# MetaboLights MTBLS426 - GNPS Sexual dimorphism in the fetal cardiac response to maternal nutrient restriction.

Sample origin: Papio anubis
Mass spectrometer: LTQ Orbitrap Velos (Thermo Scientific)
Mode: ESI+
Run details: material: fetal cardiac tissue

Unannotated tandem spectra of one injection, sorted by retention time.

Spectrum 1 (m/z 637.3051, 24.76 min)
- 184.0732 , 8
- 337.0235 , 6
- 393.0864 , 16
- 469.1154 , 4
- 525.1797 , 37
- 581.2426 , 100
- 637.3049 , 14

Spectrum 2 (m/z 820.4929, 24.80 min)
- 184.0321 , 9
- 267.1399 , 10
- 364.2873 , 68
- 420.3151 , 8
- 457.3481 , 11
- 536.4620 , 7
- 630.5687 , 11
- 635.6033 , 7
- 642.5184 , 10
- 648.5726 , 7
- 660.4473 , 31
- 679.5480 , 23
- 704.7308 , 7
- 761.7086 , 10
- 784.7208 , 11
- 786.7083 , 9
- 788.7192 , 13
- 802.6478 , 100

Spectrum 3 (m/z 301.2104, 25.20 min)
- 122.9516 , 13
- 145.1130 , 17
- 161.1458 , 9
- 171.1643 , 13
- 211.1201 , 11
- 212.9781 , 8
- 227.2480 , 11
- 228.1897 , 18
- 240.2874 , 59
- 241.3067 , 15
- 242.1641 , 13
- 245.1141 , 13
- 255.2448 , 32
- 256.1827 , 17
- 259.2864 , 8
- 283.2605 , 100
- 284.2464 , 53
- 285.1096 , 13

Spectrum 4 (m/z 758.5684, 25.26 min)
- 183.9980 , 100
- 573.6046 , 23
- 617.4919 , 4
- 698.6103 , 4
- 699.6540 , 11
- 715.5385 , 3
- 726.6053 , 9
- 740.5305 , 11
- 741.4442 , 4

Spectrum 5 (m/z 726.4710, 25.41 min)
- 184.1158 , 11
- 216.0792 , 18
- 376.0584 , 10
- 433.2759 , 16
- 477.4067 , 11
- 517.8188 , 45
- 518.5630 , 42
- 534.0263 , 25
- 575.1550 , 76
- 576.2104 , 9
- 585.5125 , 9
- 618.7660 , 100
- 619.5991 , 15
- 659.9669 , 23
- 666.6932 , 14
- 667.6128 , 18
- 675.8811 , 16
- 708.5060 , 9

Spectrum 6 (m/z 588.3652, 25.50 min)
- 197.0807 , 100
- 294.3154 , 11
- 392.2921 , 22

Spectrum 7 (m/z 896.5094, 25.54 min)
- 341.3137 , 21
- 439.3917 , 100
- 482.4083 , 4
- 493.5279 , 5
- 562.4095 , 12
- 580.3781 , 18
- 595.5429 , 7
- 634.4300 , 4
- 724.5581 , 4
- 736.6321 , 7
- 737.6072 , 5
- 755.5173 , 23
- 778.5648 , 8
- 837.6379 , 20
- 860.5428 , 27
- 862.7685 , 6
- 864.7127 , 9
- 878.6275 , 60

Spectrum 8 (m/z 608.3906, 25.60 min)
- 184.0184 , 7
- 309.3478 , 4
- 341.3188 , 100
- 392.3213 , 13
- 449.5484 , 23
- 455.5136 , 3
- 464.3811 , 10
- 467.4284 , 59
- 482.3837 , 46
- 589.4666 , 3
- 590.4433 , 77
- 591.4346 , 17

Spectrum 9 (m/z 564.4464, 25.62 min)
- 309.3141 , 24
- 392.3548 , 58
- 546.6813 , 15
- 547.5203 , 100

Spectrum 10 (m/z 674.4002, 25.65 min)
- 183.9817 , 8
- 434.2947 , 4
- 533.5191 , 4
- 551.4896 , 14
- 581.4112 , 18
- 614.5218 , 3
- 615.4427 , 4
- 624.4183 , 100
- 631.4059 , 17
- 642.3199 , 5
- 656.4103 , 14
- 657.5115 , 3

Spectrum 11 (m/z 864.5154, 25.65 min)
- 184.0731 , 100
- 185.0766 , 7
- 285.1798 , 4
- 341.3047 , 22
- 439.3412 , 20
- 563.3940 , 8
- 782.4781 , 9

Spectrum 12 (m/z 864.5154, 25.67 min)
- 184.0225 , 7
- 341.3762 , 32
- 439.4590 , 39
- 563.6210 , 17
- 569.5845 , 14
- 580.5603 , 10
- 674.6441 , 8
- 676.5639 , 8
- 679.7252 , 8
- 686.5615 , 10
- 704.5648 , 27
- 723.6277 , 35
- 746.6309 , 8
- 782.6630 , 28
- 805.7119 , 16
- 828.6553 , 10
- 832.6677 , 8
- 846.6492 , 100

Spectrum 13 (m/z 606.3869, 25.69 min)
- 184.0490 , 100
- 338.2720 , 6
- 341.3510 , 5
- 392.4661 , 7
- 453.4588 , 68
- 465.4339 , 74
- 508.5764 , 12
- 548.2805 , 5
- 588.6198 , 10

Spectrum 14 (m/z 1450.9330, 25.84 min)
- 581.5963 , 18
- 582.5659 , 18
- 750.8325 , 29
- 751.7956 , 19
- 864.7872 , 35
- 865.8182 , 23
- 1034.0479 , 25
- 1034.9368 , 53
- 1036.0341 , 33
- 1066.8599 , 33
- 1147.9131 , 34
- 1148.9960 , 100
- 1149.9723 , 59
- 1236.0830 , 30
- 1236.9196 , 21
- 1318.2117 , 24
- 1350.1331 , 64
- 1351.1654 , 48

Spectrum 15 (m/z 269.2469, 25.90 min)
- 95.1070 , 13
- 109.0526 , 8
- 121.1601 , 6
- 123.0139 , 10
- 147.0869 , 6
- 157.1099 , 5
- 159.0940 , 5
- 181.1677 , 6
- 183.0873 , 5
- 189.1012 , 10
- 191.2264 , 7
- 193.1540 , 7
- 213.2649 , 4
- 217.2182 , 7
- 223.1262 , 11
- 233.2135 , 9
- 251.2420 , 100
- 252.2084 , 5

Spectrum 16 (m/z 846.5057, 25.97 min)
- 184.0307 , 13
- 390.3629 , 12
- 661.7274 , 15
- 669.6960 , 5
- 674.7516 , 8
- 686.5577 , 6
- 687.6399 , 9
- 702.6983 , 6
- 705.6339 , 38
- 728.6692 , 5
- 778.7328 , 5
- 786.7576 , 5
- 787.6723 , 10
- 796.6548 , 8
- 810.7380 , 12
- 812.7615 , 11
- 814.7394 , 10
- 828.6680 , 100

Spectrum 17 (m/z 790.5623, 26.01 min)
- 184.0045 , 12
- 550.4410 , 6
- 605.6561 , 100
- 649.5445 , 5
- 731.6236 , 5
- 747.6115 , 4
- 754.6448 , 5
- 772.6459 , 34

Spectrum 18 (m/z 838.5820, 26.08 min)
- 184.0132 , 65
- 650.6390 , 50
- 653.6678 , 47
- 676.5865 , 12
- 688.5735 , 25
- 697.6328 , 35
- 704.6520 , 16
- 706.7279 , 11
- 720.6334 , 14
- 750.5662 , 14
- 772.1434 , 11
- 772.7554 , 19
- 779.7046 , 100
- 788.6813 , 26
- 802.6599 , 9
- 806.7396 , 45
- 820.6508 , 74
- 838.5917 , 9

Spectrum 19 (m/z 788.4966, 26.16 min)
- 184.0152 , 75
- 307.1896 , 12
- 325.2180 , 5
- 364.3842 , 5
- 407.3852 , 13
- 430.3179 , 7
- 448.2434 , 7
- 530.3367 , 13
- 548.4756 , 12
- 603.6471 , 29
- 647.5576 , 18
- 688.6605 , 5
- 729.6160 , 26
- 752.5927 , 11
- 754.5457 , 5
- 756.6494 , 5
- 770.6321 , 100
- 771.5770 , 9

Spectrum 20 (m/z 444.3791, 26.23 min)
- 135.9114 , 10
- 155.1119 , 10
- 310.0010 , 11
- 311.7787 , 12
- 337.2420 , 13
- 347.3898 , 12
- 381.3102 , 11
- 384.4089 , 20
- 386.2566 , 23
- 396.9128 , 9
- 403.2857 , 10
- 413.3550 , 17
- 417.6737 , 12
- 419.3211 , 14
- 424.2487 , 10
- 426.3288 , 67
- 427.3240 , 100
- 429.1548 , 24

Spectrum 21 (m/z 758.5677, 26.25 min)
- 183.9765 , 100
- 573.5190 , 12
- 617.5312 , 4
- 699.6369 , 5
- 740.5940 , 10
- 741.5516 , 3

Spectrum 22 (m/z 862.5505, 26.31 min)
- 184.0060 , 28
- 479.3112 , 25
- 578.4993 , 9
- 580.4633 , 11
- 624.5731 , 10
- 630.4329 , 11
- 672.5634 , 27
- 673.6243 , 20
- 702.6046 , 47
- 710.5960 , 10
- 716.6832 , 26
- 718.6931 , 9
- 721.7151 , 19
- 802.5823 , 26
- 803.7614 , 50
- 826.6514 , 16
- 830.6168 , 13
- 844.6700 , 100

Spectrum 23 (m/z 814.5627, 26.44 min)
- 183.9514 , 21
- 307.1083 , 5
- 390.2845 , 3
- 530.3595 , 3
- 548.3517 , 4
- 574.2940 , 7
- 629.5773 , 22
- 673.6111 , 21
- 755.5669 , 12
- 770.6413 , 3
- 778.6360 , 7
- 780.7197 , 3
- 782.6535 , 3
- 796.5819 , 100
- 797.6988 , 8
- 814.5512 , 6

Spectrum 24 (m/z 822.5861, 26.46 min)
- 184.0601 , 16
- 650.6007 , 100
- 681.6967 , 6
- 704.6179 , 75
- 754.6735 , 19
- 763.5963 , 4
- 772.6703 , 68
- 786.8188 , 12
- 790.6927 , 44
- 804.6976 , 52

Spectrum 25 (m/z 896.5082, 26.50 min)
- 95.0854 , 5
- 99.0438 , 7
- 109.1011 , 3
- 155.0113 , 4
- 173.0809 , 6
- 184.0733 , 50
- 191.0706 , 3
- 219.0661 , 4
- 267.2672 , 7
- 310.3106 , 5
- 341.3051 , 48
- 395.3159 , 21
- 439.3420 , 100
- 451.3400 , 5
- 559.3607 , 5
- 577.3695 , 6
- 713.5004 , 8
- 837.4911 , 4

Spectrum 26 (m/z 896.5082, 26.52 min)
- 341.3355 , 30
- 439.4614 , 100
- 493.4901 , 7
- 562.4610 , 10
- 580.4490 , 19
- 595.5745 , 10
- 637.5767 , 7
- 718.5679 , 9
- 736.5602 , 7
- 742.5555 , 5
- 755.6316 , 31
- 760.6004 , 7
- 778.6059 , 9
- 837.6068 , 18
- 860.6985 , 27
- 862.6583 , 7
- 864.6176 , 5
- 878.6534 , 75

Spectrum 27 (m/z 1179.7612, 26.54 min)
- 298.1775 , 23
- 399.3452 , 12
- 481.5150 , 25
- 499.3877 , 11
- 581.5178 , 49
- 663.6871 , 5
- 682.7301 , 12
- 689.6331 , 4
- 764.7115 , 100
- 782.6143 , 30
- 864.6805 , 95
- 865.3091 , 4
- 882.7192 , 14
- 965.7506 , 47
- 982.7061 , 68
- 1047.8286 , 66
- 1104.8652 , 19
- 1162.1085 , 5

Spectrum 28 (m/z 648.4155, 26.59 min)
- 165.0907 , 11
- 166.0941 , 5
- 183.1017 , 6
- 184.0731 , 100
- 184.1037 , 4
- 239.1278 , 4
- 240.1321 , 4
- 341.3046 , 9
- 342.3081 , 13
- 343.3111 , 12
- 395.3156 , 4
- 396.3192 , 6
- 397.3217 , 10
- 505.3881 , 8
- 506.3909 , 8
- 507.3947 , 65

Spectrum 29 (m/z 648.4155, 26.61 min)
- 184.0358 , 14
- 505.5067 , 10
- 506.5398 , 18
- 507.5091 , 100
- 616.5339 , 7
- 630.6214 , 6

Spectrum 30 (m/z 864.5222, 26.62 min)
- 184.0733 , 100
- 341.3049 , 17
- 439.3421 , 13
- 563.3944 , 14
